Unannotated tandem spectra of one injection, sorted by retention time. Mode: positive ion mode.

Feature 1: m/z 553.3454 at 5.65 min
m/z,INTENSITY
138.9283,0.168
153.1274,0.135
154.1340,0.150
169.0542,0.201
181.1618,0.150
182.9938,0.131
211.1367,0.523
219.1372,0.154
238.1491,0.126
239.1535,0.140
264.0480,0.313
266.1443,0.154
287.1966,0.145
297.2754,0.150
305.1517,0.140
340.3745,0.215
357.1911,1.000
358.2033,0.337
385.2187,0.364
407.2743,0.780
408.2807,0.477
409.2938,0.794
410.2959,0.159
417.6707,0.145
423.2078,0.131
437.2345,0.140
458.7701,0.178
465.2441,0.159

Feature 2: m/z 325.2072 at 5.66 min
m/z,INTENSITY
134.0583,0.202
146.0262,0.571
157.0246,0.227
159.0680,1.000
169.0184,0.260
172.0708,0.513
173.0865,0.260
175.0628,0.160
184.0761,0.395
185.0771,0.605
186.0937,0.219
190.0271,0.370
191.0565,0.219
198.0980,0.185
202.1104,0.202
237.0095,0.302
238.1924,0.168
239.1239,0.168
246.1116,0.286
258.8331,0.210
269.2312,0.177
289.1767,0.177
307.1927,0.294

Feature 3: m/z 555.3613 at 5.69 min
m/z,INTENSITY
121.1035,0.108
169.0485,0.173
186.0850,0.121
187.0601,0.330
188.0609,0.160
189.0618,0.124
197.1482,0.095
209.1112,0.114
211.1293,0.641
212.1454,0.108
239.1646,0.716
268.1936,0.108
285.1048,0.098
298.2234,0.186
309.1173,0.111
313.0994,0.183
327.2965,0.098
357.1877,0.866
358.1912,0.111
378.2766,0.111
384.3130,0.124
385.2143,0.160
409.2940,1.000
410.2947,0.134
411.2226,0.118
465.2464,0.098
537.3474,0.124
553.3403,0.163

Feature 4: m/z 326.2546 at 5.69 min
m/z,INTENSITY
97.1056,0.197
110.9784,0.132
137.0266,0.250
142.9996,0.178
144.0381,0.138
146.0262,0.138
158.9956,0.145
159.0769,1.000
160.0583,0.125
172.0759,0.750
173.0690,0.303
174.0882,0.171
180.0910,0.125
184.0744,0.513
185.0828,0.250
186.0916,0.507
198.0902,0.434
199.0861,0.211
199.1671,0.138
200.1217,0.184
203.0175,0.184
214.1275,0.217
241.1488,0.217
245.1019,0.158
273.1675,0.316
307.2151,0.138

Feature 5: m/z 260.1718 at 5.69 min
m/z,INTENSITY
132.0439,0.073
146.0647,0.087
147.0679,0.169
175.0634,1.000
176.0725,0.071
186.0502,0.046
187.0601,0.071
188.0744,0.180
189.0752,0.055
227.0964,0.048
230.1515,0.087
258.1465,0.064

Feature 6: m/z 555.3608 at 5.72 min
m/z,INTENSITY
110.9784,0.089
169.0445,0.170
186.0937,0.076
187.0601,0.138
188.0677,0.084
211.1306,0.735
211.2088,0.089
239.1642,0.408
270.1838,0.141
295.1472,0.078
313.0988,0.149
353.1216,0.087
356.1345,0.076
357.1882,0.641
358.2129,0.138
383.2143,0.092
385.2206,0.346
386.2349,0.116
394.2101,0.078
409.2898,1.000
410.2994,0.292
411.2221,0.127
423.2010,0.108
437.2218,0.195
451.2514,0.081
465.2506,0.097
552.4024,0.081
553.3456,0.143

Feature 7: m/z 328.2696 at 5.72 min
m/z,INTENSITY
100.0227,0.114
102.0987,0.106
139.0486,0.099
159.0688,0.718
160.0744,0.070
172.0779,0.509
173.0866,0.168
181.0418,0.110
183.1060,0.143
184.0788,0.443
185.0927,0.165
187.1037,0.110
192.0269,0.070
198.0891,0.110
203.0603,0.110
219.0240,0.088
227.1034,0.081
231.0517,0.099
231.1196,0.132
245.0845,0.121
255.1209,0.143
257.1029,0.070
273.1570,0.088
292.1544,0.121
309.1509,0.092
317.1253,0.084
326.2513,1.000
326.3999,0.117

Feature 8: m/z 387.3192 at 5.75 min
m/z,INTENSITY
79.0579,0.044
93.0720,0.054
97.0679,0.046
109.1062,0.060
135.1177,0.097
137.1311,0.047
153.1312,0.068
155.1373,0.046
163.1531,0.157
164.0993,0.035
171.1346,0.053
181.1618,0.039
193.1325,0.039
203.0902,0.038
298.2102,0.033
323.9615,0.046
324.3263,1.000
325.3304,0.305
346.2322,0.036
347.2411,0.042
355.2448,0.040
370.3471,0.044
385.3008,0.035

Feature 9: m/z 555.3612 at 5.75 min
m/z,INTENSITY
127.0384,0.061
169.0433,0.117
187.0558,0.112
211.1316,0.501
213.0841,0.057
239.1660,0.117
240.1600,0.068
245.0445,0.053
258.1669,0.059
268.1550,0.066
270.1838,0.121
281.1579,0.062
282.1206,0.072
286.1820,0.088
298.1712,0.062
327.1047,0.053
357.1924,0.989
358.1919,0.105
360.2117,0.066
385.2215,0.231
398.9828,0.062
403.2338,0.064
409.2927,1.000
410.2965,0.293
437.2093,0.059
477.4418,0.073
493.3098,0.057
537.3501,0.084

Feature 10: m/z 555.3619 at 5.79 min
m/z,INTENSITY
123.1178,0.063
164.1483,0.078
169.0447,0.148
196.0756,0.125
206.9231,0.058
211.1319,0.483
239.1667,0.132
250.1898,0.065
287.1100,0.063
296.1992,0.083
313.2211,0.056
317.2045,0.058
339.0937,0.060
340.3273,0.056
353.2172,0.060
357.1868,0.879
358.1978,0.210
385.2196,0.369
403.2209,0.067
409.2926,1.000
410.2933,0.250
411.2177,0.172
412.2141,0.094
413.2143,0.125
419.2743,0.067
440.2431,0.067
511.3088,0.078
553.3312,0.063

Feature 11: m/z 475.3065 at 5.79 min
m/z,INTENSITY
115.0368,0.074
161.0921,0.066
225.1218,0.054
244.2169,0.047
251.0460,1.000
252.0483,0.093
256.2245,0.052
257.1028,0.054
306.9133,0.084
307.1105,0.450
308.1169,0.069
309.1171,0.071
311.3063,0.064
363.1743,0.251
364.1758,0.209
365.1463,0.042
418.2700,0.074

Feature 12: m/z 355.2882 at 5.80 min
m/z,INTENSITY
131.0860,0.188
143.0681,0.148
150.1447,0.164
159.0116,0.195
159.0679,0.203
160.0743,0.148
172.0782,0.492
173.1010,0.211
186.0849,0.164
189.1581,0.180
215.0611,0.234
228.1444,0.156
283.2565,0.227
297.2752,0.188
336.3059,0.172
353.2771,0.664
353.4089,0.156
355.2841,1.000

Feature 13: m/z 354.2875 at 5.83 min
m/z,INTENSITY
116.0578,0.147
138.9885,0.108
159.0655,0.130
160.0765,0.216
168.0834,0.113
172.0771,1.000
173.0822,0.095
184.0733,0.082
185.0865,0.113
186.0908,0.190
187.0950,0.099
189.0093,0.087
272.1993,0.091
335.1967,0.095
352.2575,0.355

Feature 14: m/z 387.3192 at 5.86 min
m/z,INTENSITY
81.0654,0.052
83.0868,0.172
95.0751,0.038
97.1019,0.042
101.0645,0.034
107.0851,0.031
116.0716,0.034
135.1233,0.069
153.1304,0.169
161.1408,0.041
163.1494,0.257
164.1485,0.048
170.8882,0.052
171.1411,0.036
181.1534,0.138
324.0759,0.039
324.3250,1.000
325.3311,0.292
326.3263,0.123
347.2343,0.038
384.3509,0.087

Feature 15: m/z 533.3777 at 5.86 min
m/z,INTENSITY
95.0893,0.046
97.0669,0.119
107.0855,0.079
109.1013,0.041
111.1164,0.061
121.1013,0.040
129.0870,0.030
135.1210,0.087
153.1287,1.000
154.1342,0.094
163.1494,0.397
164.1497,0.060
171.1400,0.427
181.1608,0.608
182.1613,0.040
199.1716,0.227
200.1711,0.040
216.1002,0.031
317.1142,0.034

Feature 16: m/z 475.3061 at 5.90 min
m/z,INTENSITY
147.1295,0.064
175.0120,0.056
181.1187,0.076
207.9880,0.104
233.0419,0.076
250.9002,0.036
251.0493,1.000
252.0583,0.073
253.0611,0.056
275.1831,0.087
303.1171,0.064
307.1118,0.627
307.3152,0.078
308.1091,0.140
309.1242,0.070
363.1710,0.364
364.1818,0.076
378.1397,0.053

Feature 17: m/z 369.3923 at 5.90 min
m/z,INTENSITY
85.1027,0.042
130.0663,0.058
159.0678,0.044
162.8035,0.062
172.0731,0.050
202.1011,0.067
313.2209,0.054
314.2144,0.042
324.3271,1.000
325.3191,0.143
329.2247,0.062
338.2255,0.075
353.2888,0.050
354.3559,0.058

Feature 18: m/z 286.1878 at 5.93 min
m/z,INTENSITY
91.0474,0.054
93.0655,0.088
119.0774,0.067
134.0504,0.059
146.0679,0.064
147.0673,0.199
159.0722,0.131
160.0738,0.075
162.0638,0.094
164.0579,0.078
174.0516,0.056
175.0650,0.539
176.0674,0.075
180.0989,0.054
184.0754,0.110
186.0554,1.000
187.0592,0.099
188.0731,0.333
189.0698,0.070
190.8532,0.072
198.0845,0.070
200.0759,0.067
201.0779,0.142
202.0855,0.131
206.1072,0.113
215.0884,0.059
265.0422,0.072
284.1896,0.086

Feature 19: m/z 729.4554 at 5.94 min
m/z,INTENSITY
131.0103,0.086
168.0414,0.066
239.1587,0.089
244.1265,0.061
245.1034,0.069
307.1061,0.102
315.1064,1.000
316.1069,0.135
324.3154,0.048
326.2812,0.069
333.1145,0.125
334.1225,0.064
339.2217,0.056
363.1699,0.155
393.1967,0.076
419.2289,0.089
419.3382,0.051
437.3200,0.308
438.3354,0.074
467.1204,0.086
475.1309,0.048
531.2725,0.076
583.3704,0.165

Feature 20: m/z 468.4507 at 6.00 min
m/z,INTENSITY
81.0709,0.043
102.0955,0.052
174.0940,0.035
184.1767,0.039
216.0622,0.048
221.2271,0.060
226.0502,0.058
255.2254,0.039
267.2681,0.043
298.1767,0.043
310.3058,0.082
311.2950,0.632
312.2973,0.202
328.3246,0.164
368.3541,1.000
369.3565,0.121
394.3739,0.129
412.3721,0.076
440.2159,0.050
456.2335,0.035
468.4443,0.271

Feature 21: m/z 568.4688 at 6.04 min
m/z,INTENSITY
101.0259,0.091
102.0922,0.284
123.1214,0.169
129.1159,0.088
194.1614,0.075
219.1767,0.103
237.1370,0.084
258.1600,0.119
288.1981,0.119
300.0954,0.084
301.1453,0.069
302.1898,0.088
311.2973,0.306
312.2968,0.128
315.2097,0.106
316.1611,0.100
329.3291,0.069
353.2652,0.084
355.2447,0.078
363.2545,0.084
368.3524,1.000
369.3610,0.316
370.3593,0.128
394.3691,0.081
423.3059,0.103
436.9861,0.088
451.2377,0.125
493.1398,0.081

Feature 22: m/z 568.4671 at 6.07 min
m/z,INTENSITY
81.0653,0.139
85.1027,0.059
102.0885,0.063
121.0964,0.043
123.1140,0.053
217.0943,0.041
220.1572,0.045
225.1409,0.045
241.1486,0.041
270.1731,0.071
277.1959,0.073
287.1855,0.043
292.1432,0.043
297.2861,0.063
299.0802,0.051
309.0946,0.053
311.2938,0.214
312.3079,0.094
315.1983,0.041
357.1814,0.045
368.3522,1.000
369.3527,0.177
402.1719,0.045
423.2907,0.039
551.3387,0.043
553.3761,0.039
566.2553,0.061
568.4636,0.143

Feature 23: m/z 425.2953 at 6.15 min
m/z,INTENSITY
123.1177,0.616
147.0367,0.616
258.1665,0.462
265.1570,0.519
275.9130,0.404
289.0029,0.481
296.2976,0.500
300.0067,0.462
301.1338,0.538
307.0226,1.000
311.3397,0.423
313.2885,0.385
330.2431,0.462
347.2525,0.481
354.1758,0.558
368.3499,0.616
385.2502,0.596
387.2294,0.538
422.3074,0.365
423.3821,0.519

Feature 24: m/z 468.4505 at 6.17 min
m/z,INTENSITY
83.0862,0.042
84.0826,0.058
102.0921,0.056
128.1037,0.032
159.0998,0.038
189.0878,0.039
193.1234,0.041
227.1632,0.033
229.1079,0.030
267.3098,0.053
275.2252,0.033
297.1539,0.032
300.1943,0.039
311.2937,0.447
312.2999,0.082
320.2995,0.038
322.2989,0.035
328.3184,0.202
329.3402,0.076
368.3526,1.000
369.3568,0.136
370.3450,0.033
394.3485,0.033
395.3872,0.032
412.3925,0.095
425.2728,0.045
429.2253,0.036
466.8184,0.033

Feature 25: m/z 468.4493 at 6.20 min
m/z,INTENSITY
70.0690,0.034
102.0952,0.078
107.0852,0.058
107.9708,0.044
184.1741,0.045
193.1334,0.044
198.1790,0.041
202.0925,0.049
233.1105,0.044
267.2679,0.036
311.2947,0.732
312.2974,0.206
313.3006,0.031
328.3192,0.120
368.3525,1.000
369.3580,0.208
370.3578,0.067
377.2611,0.054
447.3202,0.050

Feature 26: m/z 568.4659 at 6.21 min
m/z,INTENSITY
123.1178,0.139
155.1772,0.097
169.9730,0.081
180.0912,0.095
184.0821,0.075
185.0780,0.061
211.0608,0.072
232.2064,0.086
241.1491,0.061
270.1946,0.075
284.1803,0.061
286.1716,0.061
288.1915,0.059
298.2064,0.081
301.1014,0.078
311.3025,0.170
313.0975,0.092
355.3413,0.078
368.3546,1.000
369.3562,0.337
392.3018,0.064
396.3014,0.067
411.2166,0.072
437.2265,0.078
450.4398,0.081
476.0368,0.106
553.3171,0.061
565.3501,0.067

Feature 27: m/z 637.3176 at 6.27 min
m/z,INTENSITY
83.0496,0.076
141.0627,0.150
145.0805,0.076
147.1192,0.346
163.0153,0.069
181.0248,0.143
213.0657,0.072
227.0439,0.065
239.0456,0.083
245.0547,0.060
254.9843,0.155
257.0442,0.092
291.2292,0.083
307.0143,0.118
313.1313,0.060
315.6856,0.076
337.0246,0.986
338.0279,0.243
393.0836,0.734
399.1997,0.062
449.1554,0.136
450.1556,0.076
469.1263,0.092
525.1799,0.785
526.1785,0.187
581.2465,1.000
582.2490,0.621
583.2644,0.097

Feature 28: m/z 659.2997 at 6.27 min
m/z,INTENSITY
227.1542,0.089
286.2003,0.104
289.0144,0.073
301.1346,0.086
317.2277,0.080
333.9960,0.086
342.2590,0.095
345.1897,0.086
399.2125,0.061
437.1198,0.092
467.2742,0.061
511.1943,0.061
638.3223,0.073
659.2898,1.000

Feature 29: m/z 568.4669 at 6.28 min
m/z,INTENSITY
102.0895,0.063
123.1142,0.095
182.1070,0.061
188.0642,0.079
215.0895,0.079
239.1340,0.061
270.1866,0.132
273.0940,0.066
280.1757,0.097
286.1551,0.050
311.2949,0.303
313.1990,0.089
339.0825,0.055
368.3514,1.000
369.3572,0.192
370.3475,0.066
394.3749,0.053
453.2172,0.050
468.2668,0.079
481.1962,0.055
537.4346,0.058
566.2866,0.074

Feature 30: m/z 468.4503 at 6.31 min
m/z,INTENSITY
95.0875,0.042
99.1196,0.047
102.0918,0.166
123.0614,0.040
123.1180,0.107
128.1041,0.081
211.0793,0.033
228.1352,0.047
239.1439,0.038
288.1915,0.040
311.2932,0.584
312.3016,0.076
313.3119,0.033
328.3199,0.099
339.2352,0.033
355.3774,0.036
368.0251,0.038
368.3539,1.000
369.3545,0.286
371.2559,0.042
398.1816,0.075
412.3940,0.040
450.4398,0.068
466.4217,0.036

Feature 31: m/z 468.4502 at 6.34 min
m/z,INTENSITY
85.0675,0.053
88.0741,0.056
102.0930,0.102
103.0929,0.058
112.1227,0.051
116.0508,0.068
128.1111,0.049
175.0655,0.094
188.0727,0.056
246.1432,0.070
260.1678,0.041
286.1927,0.070
296.1992,0.041
311.2938,0.582
312.2999,0.235
328.3209,0.475
368.3490,1.000
369.3535,0.245
370.3804,0.073
376.3573,0.040
394.3612,0.041
412.3758,0.060
424.1699,0.056
425.2914,0.051
465.3303,0.058
466.2928,0.043
466.4472,0.051
468.4497,0.358

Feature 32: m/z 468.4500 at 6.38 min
m/z,INTENSITY
81.0709,0.044
97.1054,0.031
102.0948,0.053
123.1176,0.052
155.0735,0.038
177.1263,0.031
225.2076,0.031
267.2993,0.033
311.2935,0.448
312.2989,0.071
319.2963,0.033
328.3214,0.096
329.3141,0.046
366.3461,0.042
368.3508,1.000
369.3539,0.229
391.3291,0.047
432.2811,0.043
440.3896,0.042
466.4334,0.032
468.4432,0.195

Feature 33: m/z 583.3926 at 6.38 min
m/z,INTENSITY
102.0920,0.639
128.1051,0.201
187.0558,0.194
200.0402,0.250
219.1650,0.188
223.1271,0.181
239.1616,0.340
241.2176,0.174
260.1776,0.167
286.1786,0.639
294.1727,0.181
296.1987,0.181
297.2088,0.236
298.2136,0.361
301.2222,0.167
311.3000,0.924
327.0998,0.306
368.3553,1.000
369.3592,0.826
371.2793,0.174
385.2121,0.528
413.2526,0.181
437.3253,0.500
438.3364,0.319
439.3870,0.243
451.2639,0.181
479.3370,0.174
581.3605,0.299

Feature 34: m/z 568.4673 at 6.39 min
m/z,INTENSITY
67.0554,0.034
102.0920,0.164
112.0618,0.033
123.1201,0.145
165.0639,0.035
180.1506,0.033
240.2188,0.046
243.2016,0.046
250.1591,0.043
264.1718,0.046
270.1937,0.037
271.1900,0.038
273.1143,0.077
277.1849,0.044
284.2546,0.039
286.1850,0.038
299.1570,0.034
302.1965,0.033
311.2909,0.283
312.2963,0.111
328.3217,0.077
330.1848,0.044
368.3499,1.000
369.3516,0.236
394.3685,0.044
525.3843,0.033
539.4889,0.035
568.4600,0.124

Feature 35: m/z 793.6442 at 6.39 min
m/z,INTENSITY
81.0193,0.057
150.0910,0.058
151.0989,0.035
164.1060,0.102
178.1196,0.091
192.1381,0.089
206.1505,0.070
220.1664,0.052
221.1773,0.686
222.1831,0.167
248.1575,0.050
250.1801,1.000
251.1821,0.152
266.1742,0.249
267.1795,0.035
362.3050,0.093
370.1624,0.038
406.2900,0.106
407.2966,0.033
409.3091,0.031

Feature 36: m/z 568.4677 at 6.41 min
m/z,INTENSITY
81.0710,0.038
102.0922,0.070
106.0716,0.053
123.1178,0.042
174.0521,0.048
232.8572,0.044
257.1436,0.046
261.1866,0.064
273.1095,0.099
294.0709,0.101
296.2101,0.040
311.3010,0.472
312.1791,0.049
312.2971,0.071
345.2720,0.057
354.3394,0.042
359.2806,0.048
368.3553,1.000
369.3536,0.271
370.3592,0.128
382.3161,0.040
394.3648,0.099
411.4023,0.046
524.3921,0.070
553.3611,0.068
554.0211,0.077
566.4374,0.042
568.4639,0.119

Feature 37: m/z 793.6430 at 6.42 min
m/z,INTENSITY
81.0194,0.041
96.0906,0.040
104.1049,0.050
137.0787,0.047
150.0883,0.046
165.1133,0.036
178.1204,0.038
188.0726,0.036
192.1398,0.051
193.1324,0.047
206.1508,0.205
220.1658,0.080
221.1739,1.000
222.1844,0.045
236.1566,0.082
248.1649,0.107
250.1778,0.781
251.1816,0.079
266.1715,0.374
267.1796,0.038
288.1967,0.036
294.1658,0.051
362.3041,0.047
406.2985,0.062
419.3657,0.040
423.2252,0.041
435.2892,0.054
561.2158,0.039

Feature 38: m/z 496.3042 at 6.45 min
m/z,INTENSITY
116.0510,0.537
163.1130,0.704
177.0928,0.574
193.8686,0.555
217.1227,0.574
221.1138,0.500
229.2186,0.537
231.0712,0.407
255.0630,0.482
260.1270,0.704
263.1271,0.389
269.1219,0.352
274.0533,0.518
308.1209,0.389
313.2779,0.407
325.1668,0.704
339.3172,0.389
340.3394,0.518
368.1746,0.648
385.2135,0.666
414.3818,0.444
453.3185,0.389
457.3244,1.000
494.3442,0.370
494.4434,0.444

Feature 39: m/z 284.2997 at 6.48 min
m/z,INTENSITY
69.0693,0.070
71.0861,0.076
88.0740,0.062
100.0671,0.104
135.1230,0.081
143.0757,0.090
146.0645,0.146
159.0677,0.087
161.0838,0.098
162.0561,0.070
163.1533,0.193
173.1869,0.084
174.0507,0.084
175.0599,0.230
176.0651,0.115
177.1603,0.070
179.0743,0.076
186.0554,1.000
188.0685,0.255
190.0796,0.064
195.1038,0.095
199.0629,0.070
200.2026,0.067
223.0892,0.078
226.1038,0.218
227.0972,0.241
281.8206,0.073
282.1587,0.151

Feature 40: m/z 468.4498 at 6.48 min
m/z,INTENSITY
67.0555,0.031
81.0710,0.034
102.0956,0.041
131.0859,0.041
217.1223,0.032
249.1119,0.033
259.1609,0.032
311.2948,0.582
312.2976,0.155
328.3221,0.064
329.3192,0.061
368.3496,1.000
369.3568,0.114
370.3589,0.037
394.3614,0.039
413.3954,0.034
420.4233,0.032
442.1037,0.031
449.3165,0.033
465.2911,0.034
466.4389,0.042

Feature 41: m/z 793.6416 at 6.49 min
m/z,INTENSITY
94.0212,0.122
161.1567,0.210
166.1714,0.111
192.1503,0.076
206.1535,0.149
221.1790,0.538
227.1921,0.115
250.1783,1.000
251.1786,0.084
266.1804,0.149
317.2194,0.103
339.2812,0.076
375.2448,0.111
391.3419,0.080
405.3352,0.073
406.3239,0.103
407.2742,0.050
409.3102,0.080
420.3318,0.076
425.2466,0.076
453.3383,0.084
481.3350,0.107
579.4818,0.080
790.6240,0.084

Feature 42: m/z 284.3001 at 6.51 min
m/z,INTENSITY
81.0709,0.209
85.1026,0.101
88.0739,0.116
91.0598,0.080
92.0539,0.080
93.0657,0.093
95.0819,0.118
97.0631,0.116
105.0499,0.168
109.0993,0.121
120.0551,0.244
123.0822,0.078
146.0567,0.083
149.1362,0.191
170.1004,0.093
175.0626,0.369
180.0825,0.171
183.0763,0.121
186.0558,0.821
187.0597,0.090
197.0745,0.090
198.1022,0.085
202.0918,0.111
226.0981,1.000
227.1020,0.123
228.0959,0.083
266.1334,0.111
282.1590,0.289

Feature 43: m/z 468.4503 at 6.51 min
m/z,INTENSITY
85.0967,0.056
95.0872,0.058
122.1013,0.053
123.1143,0.058
156.0115,0.042
208.1808,0.051
249.2526,0.049
267.2680,0.058
311.2962,0.735
312.3026,0.100
314.1056,0.140
315.0281,0.040
328.3272,0.221
329.3285,0.034
333.2382,0.051
368.2130,0.078
368.3533,1.000
369.3590,0.240
370.3586,0.062
394.3741,0.033
465.3260,0.031

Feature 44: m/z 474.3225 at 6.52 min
m/z,INTENSITY
105.0760,0.070
113.0152,0.049
116.0506,0.039
134.0950,0.066
136.0580,0.066
147.1217,0.054
172.1231,0.062
222.0050,0.047
250.0614,0.294
279.2048,0.045
306.1231,0.527
307.1311,0.103
320.1967,0.041
362.1863,1.000
363.1897,0.179
364.1898,0.045
396.2620,0.043
419.2475,0.060
453.3244,0.064
454.3156,0.043
471.3781,0.045
472.4678,0.068

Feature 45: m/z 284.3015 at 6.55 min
m/z,INTENSITY
81.0656,0.128
97.1019,0.275
102.0882,0.151
106.0453,0.112
107.0519,0.120
108.0898,0.136
119.0846,0.198
120.0573,0.112
135.1230,0.116
146.0597,0.314
149.1232,0.140
159.0677,0.233
174.0520,0.128
175.0616,0.442
176.0734,0.291
182.1926,0.120
183.0789,0.159
184.0816,0.236
186.0547,1.000
187.0598,0.140
188.0765,0.202
197.0786,0.128
198.0867,0.372
202.0954,0.136
214.2157,0.178
226.0949,1.000
228.0961,0.147
282.1597,0.926

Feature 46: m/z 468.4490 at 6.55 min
m/z,INTENSITY
102.0921,0.049
124.1240,0.071
205.0932,0.073
217.1598,0.073
234.0451,0.049
236.1170,0.068
242.0996,0.051
292.0123,0.054
298.0667,0.068
299.0800,0.059
311.2931,0.484
312.3001,0.132
314.1038,0.208
315.1023,0.037
328.3170,0.450
368.3539,1.000
369.2557,0.049
369.3548,0.132
371.3900,0.071
373.3950,0.049
394.3487,0.100
411.3373,0.064
424.2745,0.056
466.4226,0.039

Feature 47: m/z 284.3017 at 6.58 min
m/z,INTENSITY
111.1193,0.088
116.1126,0.124
128.0605,0.152
146.0569,0.290
156.0834,0.115
159.0759,0.092
160.0743,0.129
174.0535,0.350
175.0650,0.359
176.0761,0.226
186.0563,1.000
187.0599,0.161
188.0709,0.309
189.0742,0.134
198.0889,0.115
202.0886,0.166
212.0709,0.138
213.0839,0.129
226.0921,0.111
227.1058,0.120
266.1233,0.111
282.1525,0.152

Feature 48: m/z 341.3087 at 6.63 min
m/z,INTENSITY
99.0117,0.774
186.0629,0.742
201.1240,0.645
202.0833,0.806
240.2293,0.774
257.2666,0.645
320.2775,1.000
338.2848,0.806

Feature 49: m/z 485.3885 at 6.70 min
m/z,INTENSITY
149.1311,0.750
193.1856,0.583
219.1842,0.834
243.1423,0.695
247.2144,0.528
273.1779,0.667
274.1480,0.750
287.1100,0.750
354.2122,0.695
379.1447,0.583
408.3698,1.000
427.3132,0.528
441.3405,0.528
463.4784,0.528
482.3848,0.583
483.2812,0.806
483.4397,0.889

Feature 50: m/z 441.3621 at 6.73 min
m/z,INTENSITY
204.0818,0.581
271.1595,0.721
300.1953,1.000
310.3068,0.605
314.2265,0.581
380.3961,0.558
397.2919,0.768
399.2573,0.489
402.2751,0.675
403.2985,0.675
417.2937,0.512
419.2784,0.558
425.3530,0.512
438.4048,0.349
439.3464,0.954

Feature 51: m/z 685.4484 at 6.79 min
m/z,INTENSITY
134.0876,0.711
168.0086,0.500
218.1282,0.685
229.1464,1.000
240.1298,0.579
286.1814,0.895
287.1728,0.553
289.0785,0.632
296.1986,0.579
309.1726,0.553
350.2758,0.869
357.2652,0.526
361.1552,0.605
362.1976,0.579
403.3098,0.500
496.2455,0.579
497.2807,0.711
558.3947,0.526
566.4365,0.500
607.4450,0.579
629.6218,0.579
630.5017,0.553
667.4226,0.658
683.4984,0.737

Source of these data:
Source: Pseudomonas aeruginosa
Instrument: microTOF LC
Preparation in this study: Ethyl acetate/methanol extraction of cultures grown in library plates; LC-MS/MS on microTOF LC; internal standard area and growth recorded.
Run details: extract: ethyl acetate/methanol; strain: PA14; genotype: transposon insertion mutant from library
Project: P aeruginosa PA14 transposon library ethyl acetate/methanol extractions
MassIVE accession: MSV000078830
